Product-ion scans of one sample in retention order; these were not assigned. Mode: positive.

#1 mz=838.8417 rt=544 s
{"peaks": [[130.1609,155],[158.9684,228],[206.1375,180],[226.9498,999],[243.9475,164],[296.8606,171],[362.9319,477],[572.2963,155],[631.8277,149],[701.4316,209]]}

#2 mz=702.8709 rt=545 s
{"peaks": [[99.0329,316],[158.9630,699],[165.0140,272],[226.9530,999],[228.9562,272],[294.8646,311],[629.4332,305],[645.3657,660],[670.3730,344],[700.4415,355]]}

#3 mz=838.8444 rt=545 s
{"peaks": [[158.9680,808],[159.9655,342],[173.0819,427],[177.1430,401],[226.8980,375],[226.9525,999],[296.8775,361],[350.2279,401],[362.9266,894],[687.4662,342]]}

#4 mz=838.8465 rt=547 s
{"peaks": [[158.9611,175],[202.0572,179],[226.9525,999],[250.1192,179],[250.1790,261],[294.9364,283],[362.9221,518],[406.8835,179],[419.1673,201],[576.8856,171]]}

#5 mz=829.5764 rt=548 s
{"peaks": [[54.9030,314],[226.9488,345],[260.1743,314],[325.9149,288],[718.4304,572],[726.4949,335],[755.5019,999],[756.4984,602],[757.4865,324],[829.5652,608]]}

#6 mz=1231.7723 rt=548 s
{"peaks": [[54.0656,282],[72.9015,272],[226.9522,999],[761.7675,321],[1157.6792,465],[1158.7017,356],[1159.7101,425],[1176.7009,341],[1213.7694,282],[1231.7712,386]]}

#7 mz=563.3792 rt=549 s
{"peaks": [[132.0844,243],[199.0471,270],[207.0156,375],[226.9505,298],[243.9537,265],[272.1321,281],[363.2263,265],[374.2790,243],[542.6145,260],[563.3836,999]]}

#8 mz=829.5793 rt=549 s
{"peaks": [[117.0913,303],[226.9538,556],[260.1611,427],[430.2658,399],[716.4399,679],[727.5132,376],[755.5020,999],[756.5087,645],[757.0717,320],[792.9902,399]]}

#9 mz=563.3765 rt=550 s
{"peaks": [[174.1360,223],[197.1169,171],[219.2142,191],[284.2475,179],[312.3512,179],[320.2623,231],[538.2784,283],[542.9755,227],[561.3755,330],[563.3730,999]]}

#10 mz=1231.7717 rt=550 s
{"peaks": [[119.1397,287],[226.9503,540],[311.2898,239],[362.9225,258],[953.6042,239],[1120.6339,244],[1130.6920,234],[1157.6864,999],[1158.6675,416],[1159.6816,378]]}

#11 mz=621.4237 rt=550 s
{"peaks": [[158.9718,571],[289.8212,320],[386.3804,274],[429.7788,297],[472.9683,371],[578.5641,257],[618.5846,280],[618.7183,257],[619.4264,371],[621.4214,999]]}

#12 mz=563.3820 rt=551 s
{"peaks": [[170.8684,229],[199.1760,184],[238.1442,188],[350.1642,180],[401.8642,180],[515.3205,180],[539.9142,188],[542.6090,213],[560.3860,188],[563.3781,999]]}

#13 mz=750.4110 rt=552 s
{"peaks": [[156.9490,232],[219.0936,256],[362.8545,256],[653.3167,260],[693.3411,293],[695.3478,260],[709.3723,999],[710.3739,492],[711.3502,423],[712.3950,242]]}

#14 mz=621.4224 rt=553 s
{"peaks": [[101.0634,215],[127.0394,191],[133.0857,205],[140.9547,182],[200.1098,239],[219.2114,186],[284.8183,205],[517.2564,205],[554.9882,201],[621.4144,999]]}

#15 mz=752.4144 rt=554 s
{"peaks": [[101.0594,276],[265.8387,253],[271.9908,288],[287.1137,259],[580.8358,288],[693.3435,347],[709.3757,999],[710.3995,688],[710.5233,259],[711.3726,793]]}

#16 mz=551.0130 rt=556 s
{"peaks": [[95.0103,483],[115.9622,999],[125.9559,526],[140.9783,483],[221.9485,559],[229.2031,473],[313.9361,569],[372.2291,462],[395.1380,494],[548.8721,655]]}

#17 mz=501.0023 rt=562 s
{"peaks": [[140.9171,432],[145.9294,459],[212.9393,486],[214.9202,999],[232.9259,765],[307.8585,423],[325.7965,414],[345.8764,450],[374.2868,414],[433.9817,549]]}

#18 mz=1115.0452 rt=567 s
{"peaks": [[169.0057,110],[191.1715,110],[194.0344,999],[195.0385,134],[196.0370,180],[197.0387,103],[215.0295,90],[892.5278,134],[943.9640,108],[1073.7590,97]]}

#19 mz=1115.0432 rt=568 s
{"peaks": [[87.0001,140],[176.0250,160],[194.0335,999],[196.0316,631],[197.0808,166],[570.7022,146],[758.5573,126],[802.5306,137],[826.1742,168],[885.4169,134]]}

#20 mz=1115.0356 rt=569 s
{"peaks": [[192.0204,137],[194.0355,999],[195.0406,427],[196.0343,913],[196.8405,142],[344.9663,164],[628.9491,142],[752.0372,177],[755.9228,172],[840.5549,134]]}

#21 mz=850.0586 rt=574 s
{"peaks": [[243.9319,392],[381.9921,430],[523.9594,430],[555.6169,420],[583.9869,392],[605.2334,523],[616.2855,411],[736.5300,401],[808.0098,999],[809.0114,420]]}

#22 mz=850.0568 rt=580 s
{"peaks": [[129.9769,422],[236.9603,363],[381.7974,340],[565.7298,437],[575.7863,333],[623.6541,326],[670.7551,422],[690.2868,355],[691.3225,326],[808.0084,999]]}

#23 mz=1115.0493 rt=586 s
{"peaks": [[71.9682,182],[165.0089,147],[167.0014,139],[174.0153,152],[176.9894,144],[194.0367,999],[196.0331,280],[197.0332,142],[793.0357,160],[873.6024,147]]}

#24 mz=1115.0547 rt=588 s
{"peaks": [[66.9155,216],[132.9871,147],[159.0480,162],[176.0217,151],[194.0137,158],[194.0367,999],[195.0325,270],[196.0335,309],[565.9338,183],[661.6834,176]]}

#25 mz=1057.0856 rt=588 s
{"peaks": [[108.9675,446],[132.1095,553],[136.1059,521],[467.8061,393],[581.4262,542],[589.9661,351],[624.6042,680],[860.6445,361],[943.9855,436],[943.9996,999]]}

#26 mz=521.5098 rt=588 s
{"peaks": [[141.0186,813],[215.0296,745],[255.1490,762],[311.0760,965],[354.3521,999],[369.9405,762],[451.9973,677],[454.9344,863],[464.7848,745],[466.8338,711]]}

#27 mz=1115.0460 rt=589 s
{"peaks": [[96.8604,200],[193.9667,200],[194.0343,999],[195.0438,468],[196.0341,790],[211.9878,182],[221.9962,159],[760.7628,195],[802.4745,164],[950.9585,236]]}

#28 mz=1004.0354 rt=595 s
{"peaks": [[445.8067,323],[578.5739,242],[681.5714,257],[685.0051,264],[689.5601,242],[798.2281,397],[900.9252,294],[922.0146,250],[943.9894,999],[944.0591,316]]}

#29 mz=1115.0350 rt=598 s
{"peaks": [[158.9601,264],[176.9999,279],[192.0128,470],[194.0081,433],[194.0363,999],[195.8922,360],[196.0327,301],[241.1452,272],[555.4477,279],[854.0994,294]]}

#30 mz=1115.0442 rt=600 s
{"peaks": [[193.9913,201],[194.0353,999],[194.0725,176],[196.0344,344],[196.0832,160],[196.1402,227],[197.1170,168],[584.6602,172],[721.4406,172],[744.8061,160]]}

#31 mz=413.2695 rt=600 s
{"peaks": [[61.9573,824],[140.1383,999],[142.0224,849],[154.9978,824],[212.1441,849],[242.8481,899],[265.9165,924],[304.3795,999],[345.2397,849],[355.1991,824]]}

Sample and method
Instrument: maXis
Extract: methanol
Dose: 10 µM
Run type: standard
Title: NIH Pharmacologically Active Library
